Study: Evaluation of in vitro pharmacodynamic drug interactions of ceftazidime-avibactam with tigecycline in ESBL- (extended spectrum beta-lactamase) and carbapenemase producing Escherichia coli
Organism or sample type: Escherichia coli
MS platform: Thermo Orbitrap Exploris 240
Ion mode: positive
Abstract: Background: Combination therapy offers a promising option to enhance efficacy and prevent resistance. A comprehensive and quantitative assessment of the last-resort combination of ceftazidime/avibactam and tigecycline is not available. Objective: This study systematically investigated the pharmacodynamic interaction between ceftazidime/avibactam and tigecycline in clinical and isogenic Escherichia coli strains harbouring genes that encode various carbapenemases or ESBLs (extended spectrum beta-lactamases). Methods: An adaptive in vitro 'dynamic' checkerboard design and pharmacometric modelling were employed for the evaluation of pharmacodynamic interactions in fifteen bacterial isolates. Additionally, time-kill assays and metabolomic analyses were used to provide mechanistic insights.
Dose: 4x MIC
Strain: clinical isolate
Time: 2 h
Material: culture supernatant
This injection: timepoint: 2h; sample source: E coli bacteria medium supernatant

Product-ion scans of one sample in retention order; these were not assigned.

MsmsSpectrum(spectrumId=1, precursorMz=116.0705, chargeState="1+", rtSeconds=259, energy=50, mz=[70.0650,116.0705], intensity=[100.0,20.2])

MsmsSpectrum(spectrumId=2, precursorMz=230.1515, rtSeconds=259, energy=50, mz=[70.0650,71.0683], intensity=[100.0,48.2])

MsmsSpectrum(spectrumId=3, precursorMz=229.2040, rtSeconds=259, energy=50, mz=[70.0650], intensity=[100.0])

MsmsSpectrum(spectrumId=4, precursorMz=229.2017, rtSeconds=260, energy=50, mz=[70.0650], intensity=[100.0])

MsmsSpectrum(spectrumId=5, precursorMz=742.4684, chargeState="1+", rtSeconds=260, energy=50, mz=[337.1034,343.1485,437.9976,645.1578], intensity=[82.8,91.7,90.8,100.0])

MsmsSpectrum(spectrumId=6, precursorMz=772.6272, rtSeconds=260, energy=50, mz=[88.9909,127.2096,132.0801,142.7958,228.4179], intensity=[11.6,13.9,10.6,9.8,100.0])

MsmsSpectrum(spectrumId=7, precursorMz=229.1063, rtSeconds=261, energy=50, mz=[70.0650], intensity=[100.0])

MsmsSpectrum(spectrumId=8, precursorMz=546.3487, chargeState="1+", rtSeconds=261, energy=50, mz=[70.0651,113.7651,228.3997,228.4317,305.7706], intensity=[54.4,16.1,60.7,100.0,20.4])

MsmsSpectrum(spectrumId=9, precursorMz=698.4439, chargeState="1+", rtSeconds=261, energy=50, mz=[101.2259,113.4138,160.4068,228.4173], intensity=[13.7,15.0,16.7,100.0])

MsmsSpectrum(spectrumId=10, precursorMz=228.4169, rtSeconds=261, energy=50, mz=[70.0651], intensity=[100.0])

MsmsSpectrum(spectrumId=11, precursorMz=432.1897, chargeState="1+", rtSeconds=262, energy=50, mz=[68.8938,80.9384,379.9782], intensity=[99.9,100.0,94.7])

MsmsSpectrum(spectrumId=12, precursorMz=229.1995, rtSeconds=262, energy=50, mz=[70.0650], intensity=[100.0])

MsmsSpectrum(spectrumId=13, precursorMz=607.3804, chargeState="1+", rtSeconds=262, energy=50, mz=[84.0809,91.0546,119.8727,120.0809,154.8840,167.1283,259.1440,276.1706,361.1482,554.8040], intensity=[67.0,75.7,58.2,50.1,50.0,55.1,100.0,93.7,50.6,48.4])

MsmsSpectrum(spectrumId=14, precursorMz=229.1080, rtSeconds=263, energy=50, mz=[70.0650], intensity=[100.0])

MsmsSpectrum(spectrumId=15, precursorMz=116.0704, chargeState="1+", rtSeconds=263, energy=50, mz=[70.0651,116.0705], intensity=[100.0,20.1])

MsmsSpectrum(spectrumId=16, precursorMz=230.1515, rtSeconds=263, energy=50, mz=[70.0650,71.0683], intensity=[100.0,54.2])

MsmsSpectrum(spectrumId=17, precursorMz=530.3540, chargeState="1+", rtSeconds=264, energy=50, mz=[68.9519,70.0651,228.4185,284.4604], intensity=[33.1,100.0,99.4,36.9])

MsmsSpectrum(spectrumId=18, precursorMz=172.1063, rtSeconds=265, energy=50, mz=[50.1613,95.1453,109.0745,119.5382,126.1008,144.9958], intensity=[5.5,4.8,10.4,4.4,100.0,5.2])

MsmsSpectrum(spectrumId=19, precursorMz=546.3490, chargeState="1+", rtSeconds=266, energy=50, mz=[70.0650,71.0321,71.5037,72.1998,147.6728,198.2827,228.4072,371.9969], intensity=[74.7,23.6,20.9,22.3,23.2,20.8,100.0,29.8])

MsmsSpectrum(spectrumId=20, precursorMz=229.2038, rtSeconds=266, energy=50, mz=[70.0650], intensity=[100.0])

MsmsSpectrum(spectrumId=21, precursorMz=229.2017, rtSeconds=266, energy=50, mz=[70.0650], intensity=[100.0])

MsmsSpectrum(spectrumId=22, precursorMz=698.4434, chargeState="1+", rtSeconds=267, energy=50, mz=[100.8600,105.2403,127.0863,155.0822,228.4019,228.4347], intensity=[16.8,18.3,38.2,38.0,100.0,79.6])

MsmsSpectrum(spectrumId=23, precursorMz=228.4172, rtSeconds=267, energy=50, mz=[70.0650], intensity=[100.0])

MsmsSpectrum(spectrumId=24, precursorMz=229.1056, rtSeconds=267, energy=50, mz=[70.0650], intensity=[100.0])

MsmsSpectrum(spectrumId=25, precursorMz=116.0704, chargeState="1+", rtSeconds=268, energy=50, mz=[70.0650,116.0705], intensity=[100.0,19.4])

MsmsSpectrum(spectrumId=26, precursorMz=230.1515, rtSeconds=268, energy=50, mz=[70.0650,71.0683], intensity=[100.0,51.8])

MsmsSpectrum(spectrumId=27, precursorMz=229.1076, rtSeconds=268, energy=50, mz=[70.0650], intensity=[100.0])

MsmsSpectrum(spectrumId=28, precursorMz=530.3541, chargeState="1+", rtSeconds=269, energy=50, mz=[70.0650,86.0965,134.0241,307.9482,443.3769,454.9253,526.7722], intensity=[100.0,64.7,37.7,28.6,30.8,38.6,32.8])

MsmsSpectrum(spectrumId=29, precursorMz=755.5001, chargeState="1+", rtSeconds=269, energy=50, mz=[81.9919,124.6874,203.3588,210.3547,228.4062,228.4384,232.6329,308.3304,378.9930], intensity=[13.3,11.7,14.9,13.6,100.0,36.2,11.7,12.7,12.4])

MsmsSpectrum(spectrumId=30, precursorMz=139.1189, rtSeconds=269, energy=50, mz=[43.5180,47.0532,47.3801,92.1103,121.6614,125.4362], intensity=[6.9,10.8,6.7,100.0,7.6,6.8])
